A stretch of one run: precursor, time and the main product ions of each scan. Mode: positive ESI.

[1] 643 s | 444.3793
mz,intensity
217.983,8
269.322,9
303.147,16
310.305,12
321.302,9
324.332,13
325.361,16
357.395,10
358.967,20
360.026,30
362.255,13
363.045,35
386.011,36
387.016,25
402.369,9
409.349,10
412.392,8
416.400,8
426.382,64
427.324,100
428.378,16
429.189,9

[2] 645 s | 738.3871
mz,intensity
184.107,5
229.119,3
342.138,3
397.246,7
439.675,4
459.263,3
465.429,6
548.241,100
549.438,5
594.128,4
618.398,11
653.389,21
656.225,15
656.928,5
678.512,7
679.870,9
680.709,14
694.256,3
695.137,3
706.568,4
720.392,9
721.808,6

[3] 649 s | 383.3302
mz,intensity
81.099,5
107.114,7
117.154,5
157.092,18
163.129,12
175.134,11
185.044,7
213.172,7
219.157,6
245.265,8
247.249,10
271.166,9
298.259,5
313.365,8
323.237,12
325.364,16
327.262,21
341.316,5
355.396,9
365.288,100
366.249,6
379.407,5

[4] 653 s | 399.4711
mz,intensity
199.072,19
255.233,4
296.284,9
299.180,100
300.227,5
301.154,7
310.378,5
311.296,96
339.340,4
353.315,16
376.461,16
381.319,26
382.367,8

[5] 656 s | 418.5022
mz,intensity
376.456,100
377.459,23

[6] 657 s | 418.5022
mz,intensity
358.444,100
376.421,16
400.280,3
401.338,3

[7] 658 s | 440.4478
mz,intensity
240.196,11
252.131,11
297.341,9
323.213,10
327.156,14
337.317,15
353.176,8
354.896,35
355.993,11
358.200,28
359.104,15
380.285,9
381.100,24
382.158,14
383.120,24
384.282,10
395.468,14
399.478,8
404.293,17
422.417,41
423.384,100
424.294,8

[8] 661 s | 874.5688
mz,intensity
575.673,13
577.512,29
601.726,18
699.068,10
710.309,12
716.244,11
729.535,18
787.404,11
789.465,100
790.287,22
792.294,41
793.089,24
806.773,12
814.547,29
815.591,75
816.547,18
817.593,26
830.363,19
839.300,15
844.779,12
856.637,50
857.887,44

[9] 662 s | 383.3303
mz,intensity
323.183,100
324.220,21
341.198,13
365.236,23

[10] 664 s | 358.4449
mz,intensity
133.069,5
167.191,16
230.281,5
233.277,11
243.205,10
248.071,5
258.193,8
272.118,12
273.132,12
274.152,5
276.327,6
287.244,9
293.939,5
298.754,23
300.131,33
313.299,12
323.315,14
324.120,8
325.352,5
340.365,100
341.190,67
342.196,12

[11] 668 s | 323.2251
mz,intensity
152.145,3
153.145,2
171.106,2
177.208,3
197.174,2
233.174,2
235.195,2
237.180,2
239.267,2
249.211,3
251.286,2
263.215,6
265.102,7
277.333,4
279.174,2
281.165,2
287.255,5
288.207,2
304.199,2
305.321,48
306.160,4
323.221,100

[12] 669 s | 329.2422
mz,intensity
114.135,6
137.121,7
181.196,11
183.167,5
187.103,7
201.173,11
211.211,13
215.210,6
224.204,14
246.991,39
251.052,21
253.086,46
255.301,10
258.253,16
268.325,42
269.203,21
271.213,22
272.306,11
283.297,27
286.030,10
292.304,7
311.248,100

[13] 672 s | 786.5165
mz,intensity
128.954,5
184.073,100
481.218,3
705.465,24

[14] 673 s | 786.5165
mz,intensity
184.087,32
481.377,6
546.393,9
568.412,9
629.537,4
669.407,7
670.612,5
698.829,8
701.371,57
702.309,21
704.414,28
705.447,100
726.453,22
727.635,23
728.687,19
729.568,15
742.399,9
744.445,7
745.513,8
750.752,10
768.021,6
769.435,14

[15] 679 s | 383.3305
mz,intensity
95.102,5
107.110,5
109.060,37
123.132,4
127.068,33
157.173,4
159.127,7
163.137,10
175.216,6
183.203,13
211.207,9
247.217,16
271.272,10
299.065,9
301.201,5
304.101,4
323.246,40
324.268,18
325.252,9
341.313,9
365.319,100
366.427,8

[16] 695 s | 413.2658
mz,intensity
170.997,3
188.970,2
301.133,71
302.228,6
395.351,8
396.437,2
413.261,100

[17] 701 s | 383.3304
mz,intensity
163.181,10
175.222,9
191.149,5
211.185,6
219.245,5
225.176,6
229.277,7
239.183,10
245.232,8
247.217,12
253.144,5
271.237,10
285.281,9
299.044,8
301.226,5
303.035,5
323.256,19
325.091,10
327.178,9
355.295,5
365.332,100
366.311,9

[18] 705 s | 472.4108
mz,intensity
273.967,9
325.332,33
357.220,17
383.350,9
385.064,8
387.010,43
388.011,35
391.129,9
398.488,15
404.462,7
412.060,13
413.327,18
414.417,44
415.374,25
416.410,9
417.282,42
428.053,17
429.069,13
437.383,10
454.408,100
455.355,41
456.974,7

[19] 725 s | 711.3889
mz,intensity
454.286,4
625.393,47
626.391,100
628.968,5
629.868,4
653.316,95
692.595,4
693.539,5

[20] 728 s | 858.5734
mz,intensity
638.314,11
697.533,11
715.227,14
722.184,20
723.462,13
740.373,17
742.269,16
771.322,13
773.275,100
774.192,21
776.144,55
777.233,41
798.125,35
799.019,25
800.481,50
801.529,11
802.485,31
814.809,21
827.642,10
828.463,19
840.316,42
841.505,28

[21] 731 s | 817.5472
mz,intensity
219.141,9
576.246,81
632.286,100
687.588,3
688.412,18

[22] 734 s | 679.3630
mz,intensity
325.234,9
533.534,8
555.523,10
575.574,9
591.774,8
593.322,18
594.531,58
597.183,60
598.017,25
615.827,19
617.972,8
619.467,100
620.411,31
621.384,83
634.449,12
635.426,22
641.682,8
643.569,8
660.421,16
661.488,37
662.480,35
670.674,13

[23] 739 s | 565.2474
mz,intensity
215.116,4
241.135,4
271.177,12
279.116,6
335.115,22
453.056,7
509.178,100

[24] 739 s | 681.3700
mz,intensity
184.141,5
475.297,3
557.481,7
561.449,5
566.528,3
580.932,4
595.964,20
598.910,11
605.421,3
607.375,3
613.901,4
618.519,16
620.742,9
621.409,25
622.379,100
623.379,20
636.995,5
639.384,11
650.047,4
653.313,4
663.509,4
664.688,7

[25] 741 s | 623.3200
mz,intensity
147.117,4
148.120,2
189.164,2
244.998,4
271.204,1
272.209,1
279.116,1
280.119,1
295.109,2
296.113,2
321.029,2
322.032,1
377.091,3
378.095,4
433.154,21
434.157,34
435.160,13
454.130,1
510.184,2
511.192,2
566.247,2
623.316,100

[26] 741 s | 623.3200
mz,intensity
215.120,3
241.199,4
242.235,5
243.244,4
271.289,7
272.293,8
273.223,6
279.118,4
280.140,5
335.210,7
336.189,12
337.279,9
433.207,13
434.201,20
435.193,4
454.185,4
509.245,4
510.267,22
511.251,37
565.358,4
566.361,31
567.300,100

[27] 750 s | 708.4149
mz,intensity
368.862,4
388.171,5
505.327,4
543.963,5
547.444,3
554.151,4
565.368,4
567.854,4
607.163,5
621.342,100
623.204,63
624.053,9
626.314,37
627.213,15
648.096,7
649.253,13
650.439,11
665.390,5
672.896,3
689.890,13
690.983,11
691.631,30

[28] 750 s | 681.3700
mz,intensity
128.953,20
178.921,5
250.253,10
262.253,100
263.256,44
263.897,4
280.265,16
286.898,5
418.201,5
503.499,4
549.392,5
599.398,4
621.407,8
623.402,8

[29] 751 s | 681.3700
mz,intensity
262.307,75
263.275,22
500.532,74
501.538,100
502.498,16
518.579,25
519.582,33
538.355,13
567.445,10
596.094,26
597.104,27
599.113,39
600.231,16
618.750,14
620.033,14
621.429,32
622.504,17
623.369,45
637.583,14
645.493,9
663.461,20
672.781,17

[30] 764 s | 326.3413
mz,intensity
137.032,8
177.139,11
194.958,9
210.240,9
215.038,9
225.134,13
227.229,7
239.228,60
240.892,17
242.182,22
245.003,30
250.958,19
253.171,10
265.226,7
268.096,11
268.899,13
271.145,9
285.184,7
291.231,9
294.254,10
308.136,100
309.170,67

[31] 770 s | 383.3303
mz,intensity
133.047,5
135.019,7
147.151,5
151.102,4
157.164,15
163.156,5
213.200,5
247.275,19
253.187,17
285.091,4
298.059,4
298.992,5
301.069,13
309.273,5
323.095,18
325.108,12
327.214,7
337.314,6
338.970,8
355.338,5
365.287,100
366.342,5

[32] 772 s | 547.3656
mz,intensity
273.782,5
318.189,6
327.223,5
368.323,6
419.271,5
435.366,8
462.139,13
462.984,24
464.879,15
475.140,6
485.468,6
487.170,13
488.116,11
489.075,18
489.976,8
503.086,18
511.436,5
512.305,5
520.848,7
528.412,48
529.532,100
530.450,40

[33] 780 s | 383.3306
mz,intensity
131.081,6
149.065,6
157.092,17
163.129,9
177.199,10
185.053,7
189.147,6
199.072,7
213.126,8
229.209,6
247.223,16
253.156,7
257.173,7
285.236,10
298.215,7
300.956,11
325.192,9
339.087,7
347.332,9
355.245,9
365.237,100
366.202,7

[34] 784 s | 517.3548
mz,intensity
357.155,12
385.118,5
393.112,5
401.073,7
419.288,8
431.958,9
432.980,13
434.750,18
435.838,11
443.215,6
457.189,13
458.115,8
458.935,8
460.876,10
472.808,8
473.479,11
474.200,5
475.664,7
481.324,12
498.735,12
499.594,100
500.482,11

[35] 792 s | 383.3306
mz,intensity
81.033,7
123.075,8
157.132,8
163.180,21
171.087,6
175.138,7
213.243,6
229.238,9
239.119,12
247.115,14
253.277,20
269.292,7
271.218,9
295.221,9
300.983,20
303.299,6
309.267,8
323.200,11
325.092,13
355.126,7
365.260,100
366.160,9

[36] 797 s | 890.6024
mz,intensity
364.329,10
485.109,18
564.385,12
619.353,12
631.839,11
747.474,11
788.102,13
805.590,100
806.654,24
808.438,45
809.078,27
813.452,9
827.722,18
829.214,10
830.206,14
831.438,45
832.405,30
833.513,18
845.843,14
846.449,15
872.117,26
872.905,19

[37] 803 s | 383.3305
mz,intensity
109.131,9
133.171,5
157.084,6
163.200,12
175.117,15
189.004,9
197.213,6
213.143,7
239.250,11
245.125,6
247.241,5
253.226,6
271.246,5
299.069,7
301.108,8
303.318,5
323.089,9
324.105,8
325.163,6
337.319,11
365.253,100
366.299,7

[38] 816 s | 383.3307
mz,intensity
95.125,5
135.176,5
145.032,5
157.128,10
163.186,8
183.042,5
197.199,5
211.247,5
213.144,6
243.084,9
247.298,14
253.143,6
285.242,7
295.304,5
301.129,4
303.277,5
323.134,11
324.302,5
325.131,7
338.751,5
365.342,100
366.296,5

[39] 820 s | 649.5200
mz,intensity
184.067,100
185.052,38
186.058,19
631.597,15

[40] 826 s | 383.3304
mz,intensity
106.991,8
123.065,7
147.114,5
149.056,7
157.143,8
163.101,12
171.106,5
175.140,8
213.227,10
229.130,8
239.212,15
247.177,10
253.216,7
255.261,6
257.125,6
271.210,8
301.141,8
323.202,16
327.227,5
355.352,7
365.241,100
366.287,7

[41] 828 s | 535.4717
mz,intensity
121.083,7
123.151,4
125.062,2
135.071,7
137.126,4
149.161,3
151.119,2
153.105,1
165.114,2
179.205,2
191.128,11
209.133,44
235.176,5
253.169,27
265.274,6
461.524,7
517.457,2
535.467,100

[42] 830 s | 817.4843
mz,intensity
283.000,100
535.487,28
557.477,29
575.571,5

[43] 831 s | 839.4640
mz,intensity
286.948,100
569.286,5
720.607,4

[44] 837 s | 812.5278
mz,intensity
184.139,35
475.276,17
486.254,20
627.469,91
669.586,15
696.543,100
703.567,21
725.505,16
726.831,17
727.644,80
728.508,18
730.357,34
731.345,44
752.429,36
753.439,80
754.554,42
755.449,19
768.257,17
769.140,23
776.460,35
794.612,15
795.595,22

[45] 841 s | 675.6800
mz,intensity
125.000,3
184.073,100
185.077,27
186.078,13

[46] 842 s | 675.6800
mz,intensity
184.024,34
185.048,11
186.058,5
321.329,3
338.322,100
657.498,6

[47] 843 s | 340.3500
mz,intensity
255.207,3
256.310,3
303.353,5
304.288,8
305.262,47
322.297,14
323.277,100

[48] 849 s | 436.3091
mz,intensity
231.190,4
265.250,5
324.082,4
349.273,10
350.927,18
352.133,4
355.096,4
376.247,100
377.274,27
378.041,6
380.047,5
391.141,6
395.213,4
418.380,21
419.162,7
427.861,8

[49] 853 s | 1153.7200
mz,intensity
407.424,20
644.531,33
696.500,20
778.776,23
815.015,19
980.550,24
991.570,35
1022.208,23
1051.531,29
1068.493,50
1069.290,100
1071.371,20
1073.812,39
1074.695,28
1090.355,30
1093.300,19
1094.850,37
1095.683,44
1109.872,65
1110.696,36
1131.705,28
1135.622,40

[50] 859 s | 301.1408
mz,intensity
113.118,7
145.058,3
173.209,8
181.014,8
191.146,7
196.180,11
211.180,3
216.039,6
217.123,12
219.052,20
227.103,8
229.115,5
240.210,28
241.000,14
242.123,6
243.103,15
245.193,18
255.210,13
259.030,8
273.117,22
283.200,100

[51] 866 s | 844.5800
mz,intensity
208.107,18
251.759,33
283.014,31
407.814,32
518.270,21
520.684,39
558.212,47
582.045,27
626.460,51
627.508,37
644.169,72
720.613,72
724.882,26
726.728,37
759.235,42
762.770,67
780.720,20
781.616,20
784.503,77
785.648,84
786.850,82
826.767,100

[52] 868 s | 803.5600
mz,intensity
203.107,7
204.177,3
219.152,100
220.147,90
221.150,20
561.222,3
729.492,4
730.459,12
784.641,5
785.794,16
786.538,48

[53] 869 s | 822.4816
mz,intensity
386.165,8
548.317,11
604.269,53
737.602,4
762.477,9
763.522,8
765.736,4
766.457,100

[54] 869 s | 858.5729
mz,intensity
422.150,22
601.472,12
639.652,11
640.289,61
673.629,15
740.765,11
757.459,12
773.521,100
774.519,28
776.231,21
777.266,15
791.278,16
796.637,12
798.337,63
799.637,27
814.126,46
822.624,36
823.756,12
827.688,22
828.472,15
840.588,49
841.444,19

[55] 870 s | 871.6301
mz,intensity
219.161,47
529.557,9
589.312,9
609.053,10
611.634,12
652.740,20
730.860,10
738.539,12
784.321,13
786.524,100
787.505,23
788.899,22
789.566,44
790.550,9
807.797,10
811.286,16
812.295,35
813.168,21
813.977,27
827.495,31
840.068,16
853.805,34

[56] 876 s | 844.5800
mz,intensity
264.240,52
490.433,9
502.412,38
520.485,38
584.485,8
627.224,8
672.809,8
682.498,10
708.369,8
720.622,26
724.502,100
740.543,11
759.473,52
760.263,16
762.288,17
763.269,12
784.328,22
785.359,60
786.581,29
800.370,10
814.774,8
826.493,23

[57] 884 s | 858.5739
mz,intensity
208.146,12
466.263,13
575.864,12
673.766,28
675.829,12
705.599,15
715.768,28
723.646,12
742.292,12
773.492,39
774.258,25
775.891,31
777.511,23
786.033,18
798.715,51
799.809,22
800.644,100
808.619,16
814.981,52
822.619,14
826.585,16
840.633,32

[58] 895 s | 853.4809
mz,intensity
268.989,3
286.905,100
683.589,4
768.465,12
835.396,3

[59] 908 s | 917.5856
mz,intensity
313.372,12
319.133,33
361.316,14
363.249,24
427.045,10
539.129,11
599.538,81
612.259,15
613.333,100
639.654,14
656.622,16
657.674,34
674.647,14
675.533,41
755.485,13
774.666,21
832.365,17
857.496,35
859.469,16
899.089,12
899.742,19
900.360,14

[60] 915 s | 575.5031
mz,intensity
123.043,4
133.028,4
135.056,6
137.059,6
147.054,5
149.068,7
161.085,7
163.104,9
175.104,9
177.104,6
189.111,5
221.162,5
239.183,32
245.178,12
249.225,4
263.180,51
301.211,5
313.318,6
319.220,51
501.433,14
519.443,6
575.498,100

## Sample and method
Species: Homo sapiens
Instrument: LTQ Velos ETD
Clinical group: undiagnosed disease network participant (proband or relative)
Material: blood plasma
Method: LC-MS/MS lipidomics, positive mode
Dataset: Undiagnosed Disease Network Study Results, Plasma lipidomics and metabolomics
